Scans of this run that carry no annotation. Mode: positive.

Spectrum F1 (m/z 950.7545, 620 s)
[297.259, 5%]|[315.270, 11%]|[337.274, 5%]|[339.291, 6%]|[599.503, 4%]|[601.521, 100%]|[603.532, 5%]|[651.536, 85%]|[653.552, 74%]|[915.784, 7%]|[933.794, 73%]

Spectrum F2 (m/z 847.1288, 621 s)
[263.237, 4%]|[264.264, 7%]|[547.462, 15%]|[547.497, 6%]|[549.492, 75%]|[551.505, 32%]|[552.509, 8%]|[573.483, 27%]|[573.508, 5%]|[575.499, 100%]|[601.499, 6%]|[601.524, 26%]|[603.540, 17%]

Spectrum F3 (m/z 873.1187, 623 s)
[313.274, 4%]|[551.504, 12%]|[573.487, 15%]|[575.505, 100%]|[577.526, 11%]|[599.506, 64%]|[601.522, 23%]|[855.749, 28%]

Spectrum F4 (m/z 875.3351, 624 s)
[575.506, 95%]|[577.521, 87%]|[601.521, 100%]|[603.536, 5%]|[857.763, 10%]

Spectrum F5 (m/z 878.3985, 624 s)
[575.504, 33%]|[576.507, 37%]|[577.515, 100%]|[578.518, 91%]|[579.529, 64%]|[580.530, 55%]|[601.520, 29%]|[602.523, 41%]|[603.527, 72%]|[604.530, 73%]|[605.537, 7%]|[860.777, 14%]

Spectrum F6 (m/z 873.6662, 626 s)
[552.513, 8%]|[573.480, 5%]|[574.495, 13%]|[575.504, 90%]|[576.508, 100%]|[577.523, 35%]|[599.504, 28%]|[600.510, 50%]|[601.525, 41%]|[602.522, 15%]|[856.749, 27%]|[856.783, 5%]|[857.779, 6%]|[873.669, 7%]

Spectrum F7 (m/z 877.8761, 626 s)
[575.503, 14%]|[576.509, 45%]|[577.512, 88%]|[578.519, 100%]|[579.528, 77%]|[580.531, 56%]|[601.523, 8%]|[602.525, 42%]|[603.528, 86%]|[604.532, 77%]|[605.542, 5%]|[860.772, 21%]

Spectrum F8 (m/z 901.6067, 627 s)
[263.238, 5%]|[599.506, 32%]|[600.509, 31%]|[601.520, 100%]|[602.524, 70%]|[603.536, 85%]|[604.540, 63%]|[628.541, 4%]|[866.771, 5%]|[883.779, 11%]|[884.782, 36%]

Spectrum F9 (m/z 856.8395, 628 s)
[264.267, 15%]|[535.512, 7%]|[563.501, 7%]|[573.483, 6%]|[575.504, 8%]|[599.503, 100%]|[600.502, 5%]|[600.607, 15%]|[601.519, 5%]|[856.849, 74%]

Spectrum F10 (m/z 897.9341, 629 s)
[253.252, 5%]|[263.237, 10%]|[264.267, 13%]|[265.254, 10%]|[327.285, 5%]|[337.276, 5%]|[339.290, 8%]|[575.507, 38%]|[576.509, 6%]|[577.518, 11%]|[587.507, 18%]|[589.520, 100%]|[591.534, 89%]|[599.505, 33%]|[600.507, 51%]|[601.519, 98%]|[602.525, 5%]|[603.533, 54%]|[612.615, 7%]|[613.610, 7%]|[614.628, 5%]|[615.497, 9%]|[615.536, 50%]|[617.549, 17%]|[629.555, 6%]|[871.775, 7%]|[879.771, 16%]|[880.752, 20%]

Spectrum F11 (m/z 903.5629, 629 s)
[552.511, 9%]|[553.514, 9%]|[577.519, 5%]|[578.521, 7%]|[579.524, 6%]|[580.529, 5%]|[600.507, 21%]|[601.513, 54%]|[602.521, 66%]|[603.528, 100%]|[604.536, 88%]|[605.543, 83%]|[606.545, 39%]|[607.556, 7%]|[627.532, 5%]|[628.541, 16%]|[629.543, 21%]|[630.543, 9%]|[885.789, 28%]|[886.786, 33%]|[901.808, 6%]

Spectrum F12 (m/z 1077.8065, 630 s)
[116.969, 11%]|[195.036, 100%]|[313.262, 4%]|[603.552, 12%]|[627.540, 10%]|[629.552, 31%]|[649.518, 4%]|[655.568, 22%]|[679.551, 17%]|[883.738, 7%]|[1077.807, 65%]

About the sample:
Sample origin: Rattus norvegicus
Sample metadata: method: QTOF positive mode; material: mammary gland fat pad
Title: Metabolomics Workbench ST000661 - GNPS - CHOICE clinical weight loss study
